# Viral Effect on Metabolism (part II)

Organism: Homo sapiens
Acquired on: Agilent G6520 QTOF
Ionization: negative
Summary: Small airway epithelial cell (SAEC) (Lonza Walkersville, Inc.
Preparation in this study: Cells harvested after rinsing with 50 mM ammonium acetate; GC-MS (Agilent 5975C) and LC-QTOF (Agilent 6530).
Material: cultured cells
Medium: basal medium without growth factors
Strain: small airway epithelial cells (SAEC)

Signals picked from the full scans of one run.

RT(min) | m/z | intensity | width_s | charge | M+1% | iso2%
21.14 | 337.897 | 1.5e3 | 68 | - | - | -
21.14 | 270.883 | 1.3e3 | 7 | - | - | -
21.16 | 375.180 | 1.3e3 | 32 | - | - | -
21.18 | 174.059 | 2.1e3 | 66 | - | - | -
21.18 | 312.987 | 1.5e3 | 49 | - | - | -
21.18 | 345.015 | 1.4e3 | 36 | - | - | -
21.18 | 608.383 | 1.2e3 | 18 | - | - | -
21.19 | 208.935 | 1.7e3 | 70 | - | - | -
21.19 | 214.914 | 1.4e3 | 32 | - | - | -
21.21 | 198.955 | 1.5e3 | 17 | - | - | -
21.21 | 330.998 | 1.4e3 | 9 | - | - | -
21.26 | 192.903 | 2.0e3 | 53 | - | - | -
21.26 | 1030.013 | 1.9e3 | 775 | - | - | -
21.26 | 270.880 | 1.5e3 | 43 | - | - | -
21.26 | 983.997 | 1.5e3 | 64 | - | - | -
21.28 | 176.931 | 2.3e3 | 124 | - | - | -
21.28 | 310.899 | 1.6e3 | 8 | - | - | -
21.29 | 210.916 | 3.3e3 | 167 | - | - | -
21.29 | 233.924 | 2.1e3 | 35 | - | - | -
21.29 | 461.287 | 1.9e3 | 36 | - | - | -
21.29 | 271.081 | 1.6e3 | 10 | - | - | -
21.29 | 338.895 | 1.2e3 | 58 | - | - | -
21.31 | 186.976 | 2.7e3 | 49 | - | - | -
21.31 | 475.299 | 1.4e3 | 23 | - | - | -
21.33 | 292.891 | 4.0e3 | 57 | - | - | -
21.33 | 156.949 | 3.7e3 | 151 | - | - | -
21.33 | 358.878 | 1.6e3 | 38 | 1 | 25 | -
21.33 | 198.959 | 1.4e3 | 6 | - | - | -
21.34 | 286.912 | 1.5e3 | 23 | - | - | -
21.34 | 359.200 | 1.4e3 | 12 | - | - | -
21.38 | 137.936 | 1.4e3 | 105 | - | - | -
21.38 | 347.212 | 1.3e3 | 38 | - | - | -
21.38 | 440.871 | 1.2e3 | 40 | - | - | -
21.44 | 473.301 | 2.5e3 | 4 | - | - | -
21.44 | 506.012 | 2.1e3 | 5 | 1 | 27 | -
21.44 | 248.985 | 1.7e3 | 5 | - | - | -
21.44 | 448.292 | 1.3e3 | 4 | - | - | -
21.44 | 133.005 | 1.3e3 | 5 | - | - | -
21.44 | 171.148 | 1.3e3 | 5 | - | - | -
21.46 | 416.290 | 3.2e3 | 5 | - | - | -
21.46 | 607.412 | 2.8e3 | 5 | 1 | 41 | -
21.46 | 253.085 | 2.7e3 | 4 | - | - | -
21.46 | 233.938 | 2.0e3 | 5 | - | - | -
21.46 | 337.914 | 1.8e3 | 5 | - | - | -
21.46 | 565.969 | 1.8e3 | 5 | - | - | -
21.46 | 599.403 | 1.7e3 | 5 | 1 | 49 | -
21.46 | 461.311 | 1.5e3 | 5 | - | - | -
21.46 | 364.257 | 1.4e3 | 5 | - | - | -
21.46 | 254.920 | 1.3e3 | 5 | - | - | -
21.48 | 408.301 | 4.2e3 | 5 | - | - | -
21.48 | 193.066 | 4.0e3 | 5 | - | - | -
21.48 | 559.963 | 3.3e3 | 5 | 1 | 21 | 14
21.48 | 544.987 | 1.8e3 | 5 | - | - | -
21.48 | 257.938 | 1.7e3 | 4 | - | - | -
21.48 | 489.302 | 1.3e3 | 4 | - | - | -
21.48 | 120.026 | 1.3e3 | 5 | - | - | -
21.48 | 331.013 | 1.2e3 | 4 | - | - | -
21.48 | 232.192 | 1.2e3 | 5 | - | - | -
21.49 | 435.306 | 2.6e3 | 4 | - | - | -
21.49 | 423.297 | 2.0e3 | 4 | - | - | -
21.49 | 335.918 | 1.9e3 | 5 | - | - | -
21.49 | 464.016 | 1.8e3 | 5 | - | - | -
21.49 | 263.054 | 1.7e3 | 5 | - | - | -
21.54 | 337.234 | 3.9e3 | 6 | - | - | -
21.54 | 306.076 | 3.5e3 | 116 | - | - | -
21.54 | 120.038 | 3.3e3 | 74 | - | - | -
21.54 | 435.285 | 2.6e3 | 31 | - | - | -
21.54 | 269.248 | 2.0e3 | 5 | - | - | -
21.54 | 463.992 | 1.8e3 | 6 | - | - | -
21.54 | 143.107 | 1.6e3 | 33 | - | - | -
21.54 | 171.138 | 1.6e3 | 40 | - | - | -
21.54 | 423.278 | 1.5e3 | 6 | - | - | -
21.58 | 318.261 | 2.8e3 | 113 | - | - | -
21.58 | 188.940 | 1.3e3 | 16 | - | - | -
21.59 | 248.973 | 1.4e3 | 8 | - | - | -
21.61 | 249.028 | 2.6e3 | 12 | - | - | -
21.63 | 463.292 | 1.7e3 | 14 | - | - | -
21.64 | 359.201 | 1.4e3 | 63 | - | - | -
21.64 | 474.281 | 1.2e3 | 22 | - | - | -
21.66 | 476.334 | 2.6e3 | 151 | - | - | -
21.69 | 198.954 | 1.4e3 | 7 | - | - | -
21.71 | 271.081 | 1.5e3 | 13 | - | - | -
21.73 | 122.968 | 2.4e3 | 191 | - | - | -
21.73 | 450.316 | 2.2e3 | 32 | - | - | -
21.74 | 473.278 | 2.6e3 | 87 | - | - | -
21.74 | 345.013 | 1.5e3 | 56 | - | - | -
21.74 | 248.972 | 1.4e3 | 40 | - | - | -
21.74 | 409.279 | 1.3e3 | 26 | - | - | -
21.74 | 304.170 | 1.3e3 | 51 | - | - | -
21.76 | 196.997 | 1.7e3 | 12 | - | - | -
21.76 | 270.881 | 1.5e3 | 21 | - | - | -
21.76 | 202.055 | 1.4e3 | 39 | - | - | -
21.78 | 448.267 | 1.5e3 | 23 | - | - | -
21.78 | 755.456 | 1.3e3 | 142 | 1 | 57 | -
21.79 | 204.913 | 1.7e3 | 144 | - | - | -
21.79 | 391.248 | 1.6e3 | 49 | - | - | -
21.79 | 271.079 | 1.3e3 | 6 | - | - | -
21.81 | 475.302 | 1.3e3 | 19 | - | - | -
21.83 | 249.025 | 2.8e3 | 41 | - | - | -
21.83 | 233.924 | 2.4e3 | 23 | - | - | -
21.83 | 461.288 | 1.7e3 | 91 | - | - | -
21.86 | 255.026 | 1.7e3 | 53 | - | - | -
21.86 | 423.274 | 1.5e3 | 26 | - | - | -
21.86 | 195.033 | 1.3e3 | 25 | - | - | -
21.86 | 347.211 | 1.3e3 | 113 | - | - | -
21.86 | 489.286 | 1.2e3 | 17 | - | - | -
21.88 | 176.979 | 1.5e3 | 23 | - | - | -
21.89 | 209.069 | 2.6e3 | 26 | - | - | -
21.91 | 167.025 | 1.5e3 | 114 | - | - | -
21.91 | 365.234 | 1.5e3 | 26 | - | - | -
21.93 | 134.973 | 2.1e3 | 52 | - | - | -
21.94 | 260.919 | 1.2e3 | 40 | - | - | -
21.98 | 253.217 | 1.5e3 | 63 | - | - | -
21.98 | 591.336 | 1.5e3 | 265 | - | - | -
21.99 | 450.313 | 1.7e3 | 30 | - | - | -
22.01 | 489.280 | 1.5e3 | 6 | - | - | -
22.01 | 198.956 | 1.5e3 | 33 | - | - | -
22.01 | 423.279 | 1.3e3 | 9 | - | - | -
22.03 | 132.998 | 1.6e3 | 42 | - | - | -
22.04 | 463.292 | 1.5e3 | 19 | - | - | -
22.08 | 138.940 | 3.3e3 | 321 | - | - | -
22.08 | 215.036 | 1.3e3 | 110 | - | - | -
22.09 | 499.275 | 1.5e3 | 61 | - | - | -
22.11 | 380.902 | 1.4e3 | 28 | - | - | -
22.11 | 188.938 | 1.3e3 | 38 | - | - | -
22.13 | 435.285 | 2.4e3 | 32 | - | - | -
22.14 | 448.269 | 1.4e3 | 44 | - | - | -
22.16 | 176.981 | 1.4e3 | 52 | - | - | -
22.18 | 286.912 | 2.2e3 | 35 | - | - | -
22.19 | 288.910 | 1.5e3 | 23 | - | - | -
22.21 | 423.275 | 1.6e3 | 140 | - | - | -
22.23 | 489.280 | 1.3e3 | 20 | - | - | -
22.24 | 780.028 | 1.2e3 | 115 | - | - | -
22.26 | 132.999 | 1.5e3 | 29 | - | - | -
22.26 | 191.021 | 1.3e3 | 69 | - | - | -
22.28 | 264.952 | 3.2e3 | 11 | - | - | -
22.28 | 475.299 | 1.3e3 | 25 | - | - | -
22.29 | 132.936 | 3.3e3 | 317 | - | - | -
22.29 | 338.895 | 1.9e3 | 52 | - | - | -
22.31 | 271.079 | 1.7e3 | 17 | - | - | -
22.33 | 214.914 | 1.5e3 | 50 | - | - | -
22.33 | 365.240 | 1.3e3 | 12 | - | - | -
22.36 | 263.039 | 1.7e3 | 106 | - | - | -
22.36 | 463.286 | 1.3e3 | 15 | - | - | -
22.38 | 270.934 | 1.3e3 | 56 | - | - | -
22.39 | 337.234 | 1.3e3 | 54 | - | - | -
22.39 | 294.891 | 1.2e3 | 45 | - | - | -
22.41 | 192.068 | 1.4e3 | 6 | - | - | -
22.43 | 255.024 | 1.8e3 | 53 | - | - | -
22.48 | 214.917 | 1.5e3 | 8 | - | - | -
22.48 | 288.908 | 1.3e3 | 15 | - | - | -
22.48 | 168.964 | 1.3e3 | 40 | - | - | -
22.49 | 271.082 | 1.7e3 | 20 | - | - | -
22.49 | 475.304 | 1.3e3 | 16 | - | - | -
22.53 | 293.892 | 1.5e3 | 47 | - | - | -
22.54 | 450.313 | 1.8e3 | 62 | - | - | -
22.54 | 288.912 | 1.4e3 | 16 | - | - | -
22.56 | 214.914 | 1.7e3 | 6 | - | - | -
22.56 | 198.956 | 1.7e3 | 24 | - | - | -
22.56 | 432.267 | 1.6e3 | 8 | - | - | -
22.58 | 609.352 | 1.6e3 | 170 | - | - | -
22.59 | 274.881 | 1.6e3 | 62 | - | - | -
22.68 | 294.890 | 1.5e3 | 23 | - | - | -
22.68 | 195.033 | 1.4e3 | 26 | - | - | -
22.68 | 475.297 | 1.2e3 | 53 | - | - | -
22.69 | 271.078 | 1.6e3 | 22 | 1 | 31 | -
22.69 | 227.202 | 1.5e3 | 37 | - | - | -
22.73 | 198.958 | 1.4e3 | 17 | - | - | -
22.74 | 98.952 | 2.0e3 | 319 | - | - | -
22.74 | 448.267 | 1.5e3 | 87 | - | - | -
22.76 | 473.282 | 2.2e3 | 10 | - | - | -
22.79 | 196.994 | 2.3e3 | 71 | - | - | -
22.79 | 254.905 | 1.7e3 | 101 | - | - | -
22.79 | 380.900 | 1.4e3 | 35 | - | - | -
22.79 | 325.021 | 1.3e3 | 16 | - | - | -
22.81 | 435.285 | 2.4e3 | 99 | - | - | -
22.83 | 114.926 | 1.4e3 | 92 | - | - | -
22.84 | 307.015 | 1.2e3 | 25 | - | - | -
22.86 | 216.921 | 1.3e3 | 68 | - | - | -
22.88 | 440.872 | 2.3e3 | 76 | - | - | -
22.88 | 188.940 | 1.5e3 | 15 | - | - | -
22.91 | 198.954 | 1.6e3 | 31 | - | - | -
22.96 | 202.054 | 1.3e3 | 111 | - | - | -
23.01 | 176.981 | 1.4e3 | 17 | - | - | -
23.06 | 253.071 | 3.0e3 | 106 | - | - | -
23.06 | 325.024 | 1.5e3 | 13 | - | - | -
23.06 | 116.999 | 1.2e3 | 7 | - | - | -
23.08 | 227.202 | 1.5e3 | 15 | - | - | -
23.09 | 461.290 | 1.5e3 | 67 | - | - | -
23.09 | 380.901 | 1.5e3 | 22 | - | - | -
23.14 | 198.957 | 1.6e3 | 21 | - | - | -
23.16 | 196.994 | 2.4e3 | 44 | - | - | -
23.16 | 191.020 | 1.9e3 | 172 | - | - | -
23.16 | 94.981 | 1.8e3 | 35 | - | - | -
23.16 | 463.287 | 1.2e3 | 25 | - | - | -
23.21 | 176.978 | 1.4e3 | 6 | - | - | -
23.23 | 255.022 | 1.7e3 | 13 | - | - | -
23.23 | 288.912 | 1.6e3 | 35 | - | - | -
23.23 | 254.021 | 1.4e3 | 30 | - | - | -
23.26 | 195.035 | 1.5e3 | 29 | - | - | -
23.28 | 286.048 | 1.6e3 | 116 | - | - | -
23.36 | 196.904 | 1.6e3 | 64 | - | - | -
23.36 | 448.262 | 1.2e3 | 14 | - | - | -
23.38 | 211.064 | 1.3e3 | 79 | - | - | -
23.39 | 249.026 | 3.0e3 | 78 | - | - | -
23.43 | 391.247 | 1.3e3 | 27 | - | - | -
23.44 | 260.919 | 1.8e3 | 69 | - | - | -
23.44 | 171.139 | 1.6e3 | 198 | - | - | -
23.46 | 198.953 | 1.9e3 | 22 | - | - | -
23.48 | 260.920 | 1.6e3 | 13 | - | - | -
23.49 | 306.076 | 2.5e3 | 61 | - | - | -
23.49 | 380.902 | 1.4e3 | 14 | - | - | -
23.49 | 270.932 | 1.2e3 | 17 | - | - | -
23.51 | 121.130 | 1.4e3 | 195 | - | - | -
23.54 | 271.079 | 1.9e3 | 66 | - | - | -
23.56 | 214.913 | 2.0e3 | 51 | - | - | -
23.58 | 254.021 | 1.2e3 | 23 | - | - | -
23.59 | 448.986 | 1.3e3 | 136 | - | - | -
23.59 | 297.026 | 1.3e3 | 9 | - | - | -
23.63 | 225.076 | 1.4e3 | 15 | - | - | -
23.63 | 254.958 | 1.4e3 | 71 | - | - | -
23.64 | 270.881 | 2.1e3 | 292 | - | - | -
23.64 | 176.981 | 1.4e3 | 28 | - | - | -
23.66 | 318.888 | 1.5e3 | 87 | - | - | -
23.66 | 463.289 | 1.2e3 | 39 | 1 | 36 | -
23.68 | 380.898 | 1.6e3 | 12 | 1 | 31 | -
23.69 | 255.024 | 2.0e3 | 21 | - | - | -
23.76 | 357.995 | 1.2e3 | 61 | - | - | -
23.78 | 450.313 | 1.5e3 | 31 | - | - | -
23.78 | 325.025 | 1.4e3 | 31 | - | - | -
23.79 | 304.169 | 1.3e3 | 165 | - | - | -
23.81 | 398.863 | 2.0e3 | 141 | - | - | -
23.88 | 337.234 | 1.3e3 | 73 | - | - | -
23.91 | 476.839 | 1.4e3 | 205 | - | - | -
23.93 | 214.914 | 2.5e3 | 63 | - | - | -
23.93 | 114.926 | 1.4e3 | 202 | - | - | -
23.99 | 345.011 | 1.9e3 | 7 | - | - | -
23.99 | 255.024 | 1.9e3 | 61 | - | - | -
24.04 | 207.199 | 1.2e3 | 28 | - | - | -
24.06 | 208.935 | 3.8e3 | 270 | 1 | 11 | -
24.07 | 417.270 | 1.2e3 | 59 | - | - | -
24.09 | 380.902 | 1.5e3 | 34 | - | - | -
24.09 | 254.957 | 1.4e3 | 52 | - | - | -
24.09 | 216.920 | 1.3e3 | 62 | - | - | -
24.12 | 358.879 | 2.4e3 | 291 | - | - | -
24.12 | 215.036 | 1.4e3 | 90 | - | - | -
24.14 | 440.871 | 2.6e3 | 201 | - | - | -
24.17 | 254.906 | 1.9e3 | 73 | - | - | -
24.19 | 202.054 | 1.6e3 | 69 | - | - | -
24.19 | 176.977 | 1.3e3 | 21 | - | - | -
24.22 | 414.873 | 2.2e3 | 216 | - | - | -
24.22 | 198.959 | 1.3e3 | 15 | - | - | -
24.24 | 297.029 | 1.5e3 | 125 | - | - | -
24.26 | 325.023 | 1.7e3 | 47 | - | - | -
24.26 | 461.293 | 1.3e3 | 7 | - | - | -
24.26 | 351.092 | 1.2e3 | 23 | - | - | -
24.29 | 312.900 | 1.3e3 | 106 | - | - | -
24.31 | 473.280 | 1.9e3 | 34 | 1 | 46 | -
24.31 | 450.313 | 1.3e3 | 40 | - | - | -
24.32 | 254.022 | 1.5e3 | 41 | - | - | -
24.34 | 476.332 | 1.8e3 | 41 | - | - | -
24.36 | 198.955 | 1.4e3 | 9 | - | - | -
24.37 | 338.896 | 3.6e3 | 236 | - | - | -
24.37 | 578.815 | 1.3e3 | 118 | - | - | -
24.39 | 435.280 | 1.7e3 | 14 | - | - | -
24.39 | 439.874 | 1.5e3 | 218 | - | - | -
24.41 | 257.925 | 2.9e3 | 316 | - | - | -
24.44 | 397.864 | 2.5e3 | 237 | - | - | -
24.47 | 473.277 | 2.0e3 | 87 | - | - | -
24.47 | 417.269 | 1.3e3 | 72 | - | - | -
24.52 | 534.807 | 1.7e3 | 194 | - | - | -
24.54 | 474.841 | 3.8e3 | 213 | - | - | -
24.54 | 196.994 | 2.5e3 | 71 | - | - | -
24.54 | 518.848 | 1.8e3 | 237 | - | - | -
24.54 | 196.904 | 1.6e3 | 34 | - | - | -
24.54 | 216.922 | 1.4e3 | 16 | - | - | -
24.54 | 582.371 | 1.3e3 | 11 | - | - | -
24.57 | 291.101 | 1.3e3 | 8 | - | - | -
24.59 | 395.867 | 2.0e3 | 211 | - | - | -
24.59 | 448.266 | 1.3e3 | 65 | - | - | -
24.62 | 306.076 | 2.2e3 | 125 | - | - | -
24.62 | 461.289 | 1.6e3 | 32 | - | - | -
24.64 | 260.919 | 1.8e3 | 185 | - | - | -
24.64 | 176.980 | 1.2e3 | 8 | - | - | -
24.66 | 134.973 | 2.1e3 | 171 | - | - | -
24.66 | 234.048 | 1.3e3 | 103 | - | - | -
24.66 | 196.933 | 1.2e3 | 14 | - | - | -
24.67 | 259.921 | 2.4e3 | 249 | - | - | -
24.67 | 167.024 | 1.4e3 | 27 | - | - | -
24.72 | 275.106 | 1.6e3 | 183 | - | - | -
24.72 | 116.998 | 1.4e3 | 6 | - | - | -
24.72 | 312.903 | 1.3e3 | 12 | - | - | -
24.74 | 434.970 | 2.1e3 | 235 | - | - | -
24.74 | 271.079 | 1.9e3 | 39 | - | - | -
24.76 | 288.915 | 1.7e3 | 8 | - | - | -
24.77 | 286.049 | 1.7e3 | 92 | - | - | -
24.77 | 198.956 | 1.6e3 | 29 | - | - | -
24.77 | 297.026 | 1.3e3 | 10 | - | - | -
24.77 | 307.016 | 1.2e3 | 42 | - | - | -
24.79 | 214.912 | 2.0e3 | 16 | - | - | -
24.82 | 518.851 | 1.5e3 | 10 | - | - | -
24.82 | 390.962 | 1.4e3 | 48 | - | - | -
24.84 | 286.912 | 4.1e3 | 262 | - | - | -
24.86 | 435.285 | 2.1e3 | 43 | - | - | -
24.86 | 380.902 | 1.9e3 | 113 | 1 | 18 | -
24.86 | 325.023 | 1.8e3 | 32 | - | - | -
24.92 | 288.910 | 2.0e3 | 50 | - | - | -
24.92 | 297.030 | 1.6e3 | 30 | - | - | -
24.92 | 390.968 | 1.3e3 | 17 | - | - | -
24.96 | 176.931 | 3.3e3 | 318 | - | - | -
24.96 | 351.094 | 1.4e3 | 81 | - | - | -
24.96 | 291.097 | 1.3e3 | 17 | - | - | -
24.96 | 254.958 | 1.2e3 | 31 | - | - | -
24.99 | 364.889 | 1.4e3 | 93 | - | - | -
25.01 | 288.914 | 1.7e3 | 10 | - | - | -
25.01 | 176.981 | 1.4e3 | 29 | - | - | -
25.02 | 275.104 | 1.8e3 | 20 | - | - | -
25.06 | 475.298 | 1.4e3 | 8 | - | - | -
25.07 | 456.831 | 1.6e3 | 208 | - | - | -
25.11 | 196.904 | 1.6e3 | 25 | - | - | -
25.11 | 198.955 | 1.5e3 | 33 | - | - | -
25.12 | 249.024 | 3.2e3 | 60 | - | - | -
25.14 | 255.024 | 2.1e3 | 40 | - | - | -
25.14 | 435.285 | 2.0e3 | 19 | - | - | -
25.17 | 294.890 | 2.3e3 | 200 | - | - | -
25.17 | 263.036 | 1.8e3 | 9 | - | - | -
25.19 | 609.351 | 1.5e3 | 66 | - | - | -
25.22 | 254.023 | 1.5e3 | 31 | - | - | -
25.22 | 176.977 | 1.4e3 | 13 | - | - | -
25.26 | 330.997 | 2.8e3 | 168 | - | - | -
25.29 | 318.887 | 1.6e3 | 182 | - | - | -
25.29 | 260.917 | 1.5e3 | 7 | - | - | -
25.29 | 297.027 | 1.3e3 | 12 | - | - | -
25.31 | 196.993 | 2.4e3 | 10 | - | - | -
25.31 | 288.909 | 2.0e3 | 24 | - | - | -
25.31 | 412.824 | 1.5e3 | 122 | - | - | -
25.34 | 398.862 | 1.9e3 | 77 | - | - | -
25.36 | 288.913 | 1.5e3 | 14 | - | - | -
25.37 | 196.996 | 2.5e3 | 48 | - | - | -
25.37 | 254.906 | 2.1e3 | 143 | - | - | -
25.37 | 417.273 | 1.3e3 | 7 | - | - | -
25.39 | 390.965 | 1.6e3 | 100 | - | - | -
25.41 | 192.903 | 2.8e3 | 308 | - | - | -
25.44 | 263.039 | 1.7e3 | 116 | - | - | -
25.44 | 435.278 | 1.5e3 | 6 | 1 | 34 | -
25.46 | 271.080 | 2.0e3 | 10 | - | - | -
25.49 | 157.123 | 1.9e3 | 281 | - | - | -
25.49 | 337.233 | 1.3e3 | 83 | - | - | -
25.51 | 234.049 | 1.4e3 | 57 | - | - | -
25.52 | 435.284 | 1.9e3 | 13 | - | - | -
25.54 | 475.841 | 1.5e3 | 197 | - | - | -
25.56 | 287.045 | 1.3e3 | 83 | - | - | -
25.56 | 270.936 | 1.2e3 | 30 | - | - | -
25.57 | 249.026 | 3.0e3 | 19 | - | - | -
25.57 | 286.099 | 1.3e3 | 160 | - | - | -
25.62 | 271.078 | 1.9e3 | 27 | - | - | -
25.71 | 307.014 | 1.4e3 | 22 | - | - | -
25.72 | 955.972 | 3.4e3 | 5 | - | - | -
25.72 | 281.248 | 2.3e3 | 8 | - | - | -
25.72 | 337.236 | 2.1e3 | 30 | - | - | -
25.72 | 253.217 | 2.1e3 | 147 | - | - | -
25.72 | 957.968 | 1.3e3 | 9 | - | - | -
25.72 | 1034.991 | 1.3e3 | 145 | - | - | -
25.74 | 216.920 | 1.4e3 | 80 | - | - | -
25.77 | 352.857 | 3.1e3 | 209 | - | - | -
25.77 | 312.900 | 1.6e3 | 88 | - | - | -
25.79 | 195.034 | 1.8e3 | 58 | - | - | -
25.79 | 364.889 | 1.4e3 | 68 | - | - | -
25.81 | 609.354 | 1.5e3 | 35 | - | - | -
25.81 | 461.286 | 1.5e3 | 10 | - | - | -
25.82 | 325.021 | 1.8e3 | 58 | - | - | -
25.82 | 176.980 | 1.3e3 | 35 | - | - | -
25.86 | 311.902 | 1.4e3 | 182 | - | - | -
25.89 | 198.953 | 1.4e3 | 18 | - | - | -
25.96 | 463.287 | 1.2e3 | 31 | - | - | -
25.99 | 288.910 | 1.7e3 | 30 | - | - | -
26.02 | 297.030 | 1.5e3 | 88 | - | - | -
26.02 | 448.986 | 1.3e3 | 86 | - | - | -
26.04 | 351.093 | 1.3e3 | 17 | - | - | -
26.07 | 370.868 | 2.9e3 | 170 | - | - | -
26.07 | 354.856 | 1.3e3 | 75 | - | - | -
26.09 | 120.037 | 3.4e3 | 256 | - | - | -
26.09 | 274.881 | 2.9e3 | 211 | 1 | 22 | 27
26.09 | 287.044 | 1.3e3 | 19 | - | - | -
26.11 | 176.981 | 1.5e3 | 12 | - | - | -
26.14 | 473.279 | 1.9e3 | 25 | - | - | -
26.14 | 196.904 | 1.7e3 | 42 | - | - | -
26.14 | 307.013 | 1.4e3 | 15 | - | - | -
26.16 | 234.923 | 4.0e3 | 266 | - | - | -
26.19 | 215.035 | 1.5e3 | 99 | - | - | -
26.19 | 198.952 | 1.2e3 | 12 | - | - | -
26.21 | 473.275 | 1.8e3 | 7 | - | - | -
26.21 | 198.956 | 1.6e3 | 57 | - | - | -
26.21 | 412.823 | 1.5e3 | 55 | - | - | -
26.24 | 255.025 | 1.8e3 | 58 | - | - | -
26.29 | 293.891 | 3.0e3 | 189 | - | - | -
26.29 | 288.914 | 1.7e3 | 9 | - | - | -
26.31 | 345.013 | 2.5e3 | 227 | 1 | 22 | 33
26.31 | 609.357 | 1.7e3 | 9 | - | - | -
26.32 | 356.994 | 3.2e3 | 280 | - | - | -
